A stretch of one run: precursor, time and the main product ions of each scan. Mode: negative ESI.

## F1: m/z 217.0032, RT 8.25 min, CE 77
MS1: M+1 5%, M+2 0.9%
#mz|Relative intensity
59.0139|1.00
132.9832|0.02
174.9926|0.27
217.0025|0.09

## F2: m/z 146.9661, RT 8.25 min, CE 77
#mz|Relative intensity
45.9936|0.04
61.9885|1.00
146.9654|0.01

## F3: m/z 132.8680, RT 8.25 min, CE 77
#mz|Relative intensity
58.0283|0.03
82.4732|0.04
98.8737|0.03
132.8680|1.00

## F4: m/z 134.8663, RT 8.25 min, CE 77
#mz|Relative intensity
45.0344|0.02
61.0651|0.02
129.8855|0.02
134.8656|1.00

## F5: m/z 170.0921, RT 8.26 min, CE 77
#mz|Relative intensity
77.0404|0.32
104.0306|0.33
153.0655|1.00
170.0922|0.60

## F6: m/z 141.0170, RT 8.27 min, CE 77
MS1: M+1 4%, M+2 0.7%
#mz|Relative intensity
59.0139|1.00

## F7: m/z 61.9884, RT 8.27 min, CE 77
#mz|Relative intensity
45.9935|0.07
61.9884|1.00

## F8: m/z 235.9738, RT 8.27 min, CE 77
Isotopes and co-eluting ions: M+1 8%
#mz|Relative intensity
59.0139|1.00
62.1593|0.07
88.8589|0.08
139.7187|0.07

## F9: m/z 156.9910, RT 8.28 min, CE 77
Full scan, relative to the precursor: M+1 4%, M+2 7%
#mz|Relative intensity
59.0139|1.00
115.8651|0.01

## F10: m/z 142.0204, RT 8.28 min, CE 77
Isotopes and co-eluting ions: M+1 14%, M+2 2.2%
#mz|Relative intensity
59.0140|1.00
60.0172|0.90
88.3878|0.16

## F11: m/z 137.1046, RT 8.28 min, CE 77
#mz|Relative intensity
49.9926|0.12
66.8913|0.14
137.1046|1.00

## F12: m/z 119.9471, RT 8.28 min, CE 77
#mz|Relative intensity
40.9071|0.08
41.8697|0.07
42.8127|0.09
43.1579|0.08
44.6721|0.08
45.4465|0.08
61.9885|1.00
89.8949|0.09

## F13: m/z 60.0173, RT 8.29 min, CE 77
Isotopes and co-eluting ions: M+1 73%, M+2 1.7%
#mz|Relative intensity
60.0173|1.00

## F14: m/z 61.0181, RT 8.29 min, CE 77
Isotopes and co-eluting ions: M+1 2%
#mz|Relative intensity
61.0182|1.00

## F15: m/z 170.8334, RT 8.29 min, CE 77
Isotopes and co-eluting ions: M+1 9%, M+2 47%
#mz|Relative intensity
40.6071|0.19
47.0517|0.20
57.3145|0.19
65.3123|0.19
96.4721|0.20
170.8335|1.00

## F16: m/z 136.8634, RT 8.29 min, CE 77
#mz|Relative intensity
54.3307|0.06
136.8630|1.00

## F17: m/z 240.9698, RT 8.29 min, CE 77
#mz|Relative intensity
59.0140|1.00
65.9990|0.22
87.2964|0.21

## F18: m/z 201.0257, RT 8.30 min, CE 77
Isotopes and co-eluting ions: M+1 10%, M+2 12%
#mz|Relative intensity
59.0139|1.00
157.0357|0.06
159.0155|0.01
201.0265|0.07

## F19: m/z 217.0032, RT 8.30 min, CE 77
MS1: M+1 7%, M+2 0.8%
#mz|Relative intensity
59.0139|1.00
155.8934|0.02
174.9927|0.29
217.0039|0.08

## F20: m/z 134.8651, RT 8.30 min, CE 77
#mz|Relative intensity
62.5296|0.02
95.4915|0.02
104.6549|0.02
134.8656|1.00

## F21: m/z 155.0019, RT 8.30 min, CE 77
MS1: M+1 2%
#mz|Relative intensity
67.1258|0.96
93.3920|0.98
102.1707|1.00

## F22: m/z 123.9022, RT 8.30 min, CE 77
#mz|Relative intensity
45.0581|0.07
70.0120|0.06
80.0427|0.07
112.9474|0.07
123.9023|1.00

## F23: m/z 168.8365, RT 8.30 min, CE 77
#mz|Relative intensity
41.7496|0.23
42.3240|0.23
60.1483|0.22
64.0697|0.24
68.3633|0.23
70.5102|0.23
100.6934|0.25
168.8371|1.00

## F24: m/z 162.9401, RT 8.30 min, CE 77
#mz|Relative intensity
40.4475|0.19
41.2981|0.18
45.5183|0.20
47.6499|0.20
61.9884|1.00
64.6779|0.17
78.3474|0.20
97.9564|0.20
148.6535|0.20
154.0569|0.18

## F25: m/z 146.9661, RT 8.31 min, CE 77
#mz|Relative intensity
45.9935|0.03
61.9885|1.00

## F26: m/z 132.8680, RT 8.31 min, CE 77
#mz|Relative intensity
42.7155|0.03
45.0483|0.02
99.7742|0.03
132.8681|1.00

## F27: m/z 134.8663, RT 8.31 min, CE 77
#mz|Relative intensity
51.0599|0.02
57.9598|0.03
94.8850|0.02
134.8657|1.00

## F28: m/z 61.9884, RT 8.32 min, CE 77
#mz|Relative intensity
45.9935|0.07
61.9885|1.00

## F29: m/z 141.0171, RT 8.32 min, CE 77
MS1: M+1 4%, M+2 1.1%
#mz|Relative intensity
59.0139|1.00

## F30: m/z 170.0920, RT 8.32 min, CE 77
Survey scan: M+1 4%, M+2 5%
#mz|Relative intensity
43.2229|0.35
54.1878|0.33
54.4000|0.32
72.0093|0.37
93.3028|0.37
153.0654|1.00
170.0919|0.50

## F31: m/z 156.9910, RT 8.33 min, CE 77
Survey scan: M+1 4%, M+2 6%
#mz|Relative intensity
59.0139|1.00
112.9225|0.01

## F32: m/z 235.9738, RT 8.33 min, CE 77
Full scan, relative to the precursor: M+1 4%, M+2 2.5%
#mz|Relative intensity
50.6047|0.10
59.0139|1.00
63.6899|0.09
63.7362|0.08
95.4745|0.07
114.7756|0.09

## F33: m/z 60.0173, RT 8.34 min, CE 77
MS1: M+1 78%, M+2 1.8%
#mz|Relative intensity
60.0173|1.00

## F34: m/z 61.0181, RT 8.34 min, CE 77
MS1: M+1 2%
#mz|Relative intensity
61.0182|1.00

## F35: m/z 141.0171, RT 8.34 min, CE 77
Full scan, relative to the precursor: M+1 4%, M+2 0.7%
#mz|Relative intensity
40.7172|0.15
58.6843|0.15
59.0140|1.00
60.0173|0.88
61.1602|0.14
65.6917|0.14
100.4514|0.15
100.4617|0.19
118.2134|0.15

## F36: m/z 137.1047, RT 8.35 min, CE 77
#mz|Relative intensity
59.0666|0.09
93.0458|0.10
137.1048|1.00

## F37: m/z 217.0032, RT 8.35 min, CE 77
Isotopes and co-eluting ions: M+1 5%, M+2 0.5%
#mz|Relative intensity
59.0139|1.00
65.0195|0.01
72.0311|0.02
174.9926|0.28
217.0031|0.06

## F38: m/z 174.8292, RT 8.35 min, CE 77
#mz|Relative intensity
59.0141|0.18
113.0725|0.14
136.0875|0.16
174.8286|1.00

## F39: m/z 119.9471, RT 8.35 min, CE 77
#mz|Relative intensity
50.9819|0.09
61.9885|1.00
69.3639|0.06
79.3404|0.06

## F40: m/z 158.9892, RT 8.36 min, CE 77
#mz|Relative intensity
40.8626|0.19
59.0139|1.00
77.7465|0.21
99.9264|0.34
116.9291|0.85

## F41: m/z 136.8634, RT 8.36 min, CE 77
#mz|Relative intensity
71.0149|0.06
76.8888|0.06
136.8629|1.00

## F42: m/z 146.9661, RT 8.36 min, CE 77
#mz|Relative intensity
45.9935|0.03
61.9884|1.00
146.9666|0.01

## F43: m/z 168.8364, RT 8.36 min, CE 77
#mz|Relative intensity
46.6180|0.10
70.2178|0.08
88.9254|0.09
95.0448|0.09
120.5731|0.10
168.8368|1.00

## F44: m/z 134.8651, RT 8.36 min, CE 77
#mz|Relative intensity
44.1953|0.03
99.1507|0.02
134.8656|1.00

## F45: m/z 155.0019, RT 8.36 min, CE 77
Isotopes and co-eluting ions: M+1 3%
#mz|Relative intensity
43.7137|0.94
128.9086|1.00

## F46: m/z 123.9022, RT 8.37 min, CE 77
#mz|Relative intensity
47.0212|0.07
65.3015|0.08
67.8910|0.08
71.1479|0.09
76.2735|0.08
113.6900|0.07
123.9023|1.00

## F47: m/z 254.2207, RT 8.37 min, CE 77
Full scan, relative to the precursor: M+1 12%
#mz|Relative intensity
54.5483|0.33
67.7606|0.32
254.2216|1.00

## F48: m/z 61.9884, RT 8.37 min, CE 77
#mz|Relative intensity
45.9935|0.06
61.9884|1.00

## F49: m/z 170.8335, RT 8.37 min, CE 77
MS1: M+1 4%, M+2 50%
#mz|Relative intensity
58.0380|0.06
109.9968|0.07
117.9362|0.06
145.0064|0.06
170.8337|1.00

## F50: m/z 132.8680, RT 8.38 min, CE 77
#mz|Relative intensity
45.9030|0.02
55.1146|0.02
57.0916|0.02
101.4726|0.03
132.8680|1.00

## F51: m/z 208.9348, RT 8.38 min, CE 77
#mz|Relative intensity
47.9358|0.79
50.3269|0.99
71.8767|0.81
79.3826|0.92
119.1881|0.77
154.3999|1.00
154.8976|0.80
172.3681|0.97

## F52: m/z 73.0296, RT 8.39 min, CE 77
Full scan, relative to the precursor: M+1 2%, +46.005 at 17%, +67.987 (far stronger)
#mz|Relative intensity
50.3804|0.09
73.0296|1.00

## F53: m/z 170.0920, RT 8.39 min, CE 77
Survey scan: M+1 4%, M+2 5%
#mz|Relative intensity
72.0093|0.62
114.8654|0.48
134.8658|0.61
153.0653|1.00
170.0922|0.67

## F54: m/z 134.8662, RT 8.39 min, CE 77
#mz|Relative intensity
49.9137|0.02
99.9260|0.04
104.0115|0.02
134.8656|1.00

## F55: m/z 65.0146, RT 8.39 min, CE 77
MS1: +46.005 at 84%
#mz|Relative intensity
57.1301|0.07
65.0145|1.00

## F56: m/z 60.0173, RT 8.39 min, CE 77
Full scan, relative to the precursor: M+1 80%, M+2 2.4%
#mz|Relative intensity
59.0140|0.01
60.0173|1.00

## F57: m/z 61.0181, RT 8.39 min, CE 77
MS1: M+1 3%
#mz|Relative intensity
49.9416|0.01
61.0181|1.00

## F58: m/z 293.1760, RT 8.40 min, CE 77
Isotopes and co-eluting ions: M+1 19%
#mz|Relative intensity
71.0140|0.05
192.1163|0.10
198.8083|0.06
220.1469|0.55
221.1550|1.00
236.1057|0.61

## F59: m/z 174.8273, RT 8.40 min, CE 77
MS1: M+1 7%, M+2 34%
#mz|Relative intensity
87.0628|0.14
156.8698|0.13
174.8285|1.00

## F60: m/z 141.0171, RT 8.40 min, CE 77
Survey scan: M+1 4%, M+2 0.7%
#mz|Relative intensity
59.0139|1.00

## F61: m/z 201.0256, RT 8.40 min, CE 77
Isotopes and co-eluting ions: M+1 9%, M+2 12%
#mz|Relative intensity
59.0139|1.00
71.7006|0.01
77.7932|0.01
114.3754|0.01
129.6136|0.01
157.0362|0.08
201.0261|0.04

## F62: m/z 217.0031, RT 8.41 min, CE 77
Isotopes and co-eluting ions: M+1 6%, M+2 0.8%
#mz|Relative intensity
53.0772|0.02
59.0139|1.00
91.1034|0.02
174.9926|0.27
217.0036|0.07

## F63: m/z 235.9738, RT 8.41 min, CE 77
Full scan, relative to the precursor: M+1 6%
#mz|Relative intensity
51.9660|0.08
51.9792|0.09
59.0139|1.00

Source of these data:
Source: Escherichia coli
Instrument: Thermo Orbitrap Exploris 240
Run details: strain: clinical isolate; dose: 4x MIC; material: bacterial cell pellet; time: 2 h
Title: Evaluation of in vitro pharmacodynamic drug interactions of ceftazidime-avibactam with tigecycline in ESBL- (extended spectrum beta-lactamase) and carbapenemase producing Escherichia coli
